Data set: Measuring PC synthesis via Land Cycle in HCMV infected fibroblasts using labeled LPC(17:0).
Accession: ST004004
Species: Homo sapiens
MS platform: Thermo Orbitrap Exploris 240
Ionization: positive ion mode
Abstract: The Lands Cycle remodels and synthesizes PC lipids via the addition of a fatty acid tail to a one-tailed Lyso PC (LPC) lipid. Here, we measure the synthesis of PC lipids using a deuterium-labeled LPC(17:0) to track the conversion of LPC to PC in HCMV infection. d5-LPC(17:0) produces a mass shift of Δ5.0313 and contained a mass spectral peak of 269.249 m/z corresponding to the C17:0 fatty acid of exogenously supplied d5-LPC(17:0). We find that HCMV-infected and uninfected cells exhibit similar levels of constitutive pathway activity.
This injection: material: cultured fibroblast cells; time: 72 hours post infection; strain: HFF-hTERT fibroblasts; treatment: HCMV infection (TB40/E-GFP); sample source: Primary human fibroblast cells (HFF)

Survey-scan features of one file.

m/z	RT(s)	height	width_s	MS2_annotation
339.2894	390	1.4e6	6
728.5230	391	2.4e6	11
677.5589	391	1.7e6	6
716.5226	391	1.2e6	17	C39H74NO8P [M+H]+
862.6248	393	2.2e6	4	Hex2Cer 34:1;O2, C46H87NO13 [M+H]+
884.6072	393	1.1e6	4
704.5223	394	7.4e7	9	C38H75NO8P+
369.2999	394	8.4e6	85	C22H41O4+
689.5592	394	6.8e6	6
719.5695	394	2.4e6	6
726.5044	394	3.1e6	7	C38H74NNaO8P+
859.5306	397	2.3e6	6	C43H81O13P [M+Na]+
577.5190	397	2.2e6	5	C37H69O4+
878.5753	397	1.4e6	6
429.3726	397	1.1e6	4	C29H49O2+
854.5753	398	4.0e6	6
837.5487	398	1.7e6	5	C43H81O13P [M+H]+
688.4915	398	1.2e6	8
778.5379	399	1.2e6	10
730.5379	400	5.3e7	11	PC 32:2, C40H76NO8P [M+H]+
692.5225	400	1.4e7	7
530.4414	400	7.7e6	71	C30H60NO6+
752.5204	400	2.2e6	10	C40H76NNaO8P+
600.5201	400	2.1e6	85	TG 32:0, C35H66O6 [M+NH4]+
754.5386	400	2.9e6	9
731.5413	402	2.4e7	11
462.1465	402	2.1e7	4
429.0887	402	1.8e7	4
445.1200	402	9.2e6	4
359.0285	402	4.0e6	4
341.0177	402	1.2e6	4
885.5462	403	3.1e6	6	C45H83O13P [M+Na]+
880.5909	404	7.7e6	6
603.5347	404	2.8e6	7
863.5643	404	2.3e6	6	C45H83O13P [M+H]+
370.3033	404	2.0e6	72
531.4078	405	2.0e6	4	C30H59O5S+
928.5912	405	1.0e6	5	PI 40:6, C49H83O13P [M+NH4]+
804.5533	405	2.1e6	7	PC 38:7, C46H78NO8P [M+H]+
703.5746	406	2.7e8	6
718.5379	406	3.3e7	9
725.5567	406	1.4e7	7
729.5704	406	1.3e6	6
904.5907	407	7.4e6	6	PI 38:4, C47H83O13P [M+NH4]+
887.5633	407	1.7e6	7
627.5342	407	1.5e6	6
909.5462	408	2.1e6	9
722.5532	409	2.7e6	4
700.5723	409	4.8e6	4	HexCer 34:1;O2, C40H77NO8 [M+H]+
776.5808	409	1.4e6	7
682.5608	409	1.1e6	4	C40H76NO7+
780.5537	412	1.1e7	9
738.5068	412	1.6e6	7
763.5318	412	1.3e6	18
706.5380	414	1.2e8	7
728.5202	414	3.9e6	7
762.5283	414	3.3e6	13	C40H76NO10P [M+H]+
736.5860	415	1.9e6	6
492.4772	415	1.2e6	4	Cer 32:1;O2, C32H63NO3 [M+H-H2O]+
744.5535	416	1.5e7	10
729.5911	416	3.9e6	7
768.5544	416	1.4e6	9
756.5539	417	1.7e7	14	C42H78NO8P [M+H]+
705.5906	418	3.8e7	6
727.5725	418	2.8e6	5
690.5069	419	1.1e7	6
712.4879	419	2.2e6	6
822.5245	421	1.6e6	7
743.5456	421	1.4e6	6
754.5356	421	2.1e7	8
717.5904	421	4.8e6	7	C40H81N2O6P [M+H]+
755.0383	421	1.6e6	7
732.5534	422	5.9e8	10
1464.0998	422	3.6e6	7
794.5701	423	1.2e6	10
889.5801	424	3.6e6	4
911.5625	424	1.9e6	6	C47H85NaO13P+
836.5434	424	1.7e6	24	PS 40:6, C46H78NO10P [M+H]+
518.4930	424	1.5e6	4
1490.1160	424	1.2e6	6
906.6065	425	1.4e7	4
882.6062	425	6.9e6	4	PI 36:1, C45H85O13P [M+NH4]+
629.5511	425	4.5e6	4
605.5501	425	3.1e6	4	C39H73O4+
788.5445	425	2.7e6	15	PS 36:2, C42H78NO10P [M+H]+
865.5804	425	2.3e6	4	C45H85O13P [M+H]+
1466.9088	425	2.0e6	4
771.5726	425	1.8e6	16
1483.9355	425	1.7e6	6
716.5225	425	2.3e7	7	C39H75NO8P+
738.5049	425	1.7e6	9	C39H74NO8P [M+Na]+
558.4727	426	2.6e7	57
806.5693	426	1.7e7	7
764.5226	426	1.0e7	5
720.5540	427	2.1e7	10
397.3313	427	1.9e7	56	C24H45O4+
761.5784	427	6.3e6	10
1237.8139	428	2.7e6	5
435.3257	428	2.2e6	4
962.6778	428	1.3e6	15
762.5027	428	1.1e6	5
814.6040	428	1.0e6	5
758.5691	429	2.8e8	11
782.5693	429	4.3e7	9
740.5225	429	1.7e7	4
722.5115	429	8.0e6	4	C41H73NO7P+
780.5513	429	6.4e6	12	C42H80NO8P [M+Na]+
398.3346	429	5.1e6	55
679.5983	429	1.5e6	24	C41H79N2O5+
932.6222	429	1.4e6	7	PI 40:4, C49H87O13P [M+NH4]+
660.6142	429	1.2e6	13
536.5036	429	1.1e6	4
1263.8299	429	1.2e7	4
1285.8117	431	2.5e6	5
804.5505	431	1.2e6	7
770.5694	432	3.9e6	16	C43H80NO8P [M+H]+
690.5435	432	3.1e6	8
909.6257	432	1.2e6	7
592.4628	432	1.1e6	17
832.5849	432	9.8e6	7
790.5370	432	5.1e6	5	PE 40:7, C45H76NO8P [M+H]+
920.6212	432	1.0e6	4
704.5228	433	3.1e6	7
692.5589	434	3.1e6	9
719.6065	434	1.1e6	5
746.5693	435	9.7e7	9
766.5381	435	1.5e7	5	C43H77NO8P+
808.5850	435	2.9e7	10
788.5187	435	2.3e6	5
536.1652	436	2.1e7	4
503.1075	436	2.2e6	4
519.1386	436	1.7e6	4
814.5595	436	1.6e6	16
731.6062	437	2.1e7	7	C41H84N2O6P+
674.5119	437	3.9e6	6
743.5418	438	2.0e6	9
812.5419	439	2.5e6	11
563.4281	439	2.1e6	16
784.5849	440	5.8e7	15
790.5589	440	1.3e7	13
628.5510	440	4.1e6	38	TG 34:0, C37H70O6 [M+NH4]+
730.5383	440	3.2e6	7	C40H77NO8P+
722.6483	440	1.9e6	39
716.5590	440	6.4e6	10	C40H78NO7P [M+H]+
794.5672	441	1.5e6	7
797.5885	441	1.3e6	12
772.5848	442	4.0e7	8
762.6239	442	1.0e7	43
721.6453	442	3.9e6	57
794.6264	442	3.7e6	7
647.5219	442	1.8e6	10
793.5593	442	1.0e6	6
756.5519	442	2.9e6	6
770.5095	443	3.3e6	5
734.5694	443	9.0e7	7
748.5278	443	2.0e7	5
718.5745	445	1.8e7	8
834.6006	445	6.1e6	10
746.5102	445	4.0e6	5
796.5851	445	2.9e6	12
700.5278	445	2.3e6	9
724.5276	445	3.9e7	5	C41H74NO7P [M+H]+
520.5087	445	1.8e7	4	C34H66NO2+
538.5194	445	1.0e7	4
763.6274	445	5.2e6	29
750.5588	445	4.9e6	20
766.5759	445	4.4e6	9	C44H81NO7P+
742.5738	445	2.3e6	10
639.6401	445	1.6e6	3
704.5581	445	1.3e6	7
560.5011	445	1.1e6	4
733.6208	446	3.0e6	6	C41H85N2O6P [M+H]+
1520.1629	447	2.1e7	5
1484.1056	447	5.0e6	4
742.5389	447	4.6e6	6	C41H77NO8P+
767.5786	447	2.3e6	6
1442.0584	447	1.7e6	4
772.0780	447	1.7e6	5
1494.1477	447	1.6e6	7
1508.1002	447	1.5e6	4
1544.1591	447	1.3e6	5
1532.1661	447	1.2e6	4
718.5381	448	5.0e7	5	C39H77NO8P+
783.5706	448	9.8e6	8
1478.1152	448	6.6e6	4
744.5896	448	5.8e6	10
740.5205	448	3.0e6	6
1500.0948	448	1.5e6	5
1436.0691	448	1.4e6	6
1534.1156	448	1.1e6	5
760.5847	449	1.2e9	8
774.5429	449	7.1e6	6	C45H77NO7P+
577.5185	449	2.0e6	7	C37H69O4+
771.5763	449	1.8e6	6
706.5735	449	1.5e6	8
1424.0360	449	1.4e6	7
750.5919	449	1.3e6	9
822.6008	449	1.1e6	10
782.5670	449	2.0e7	8	C42H82NNaO8P+
1468.9245	449	1.5e6	4
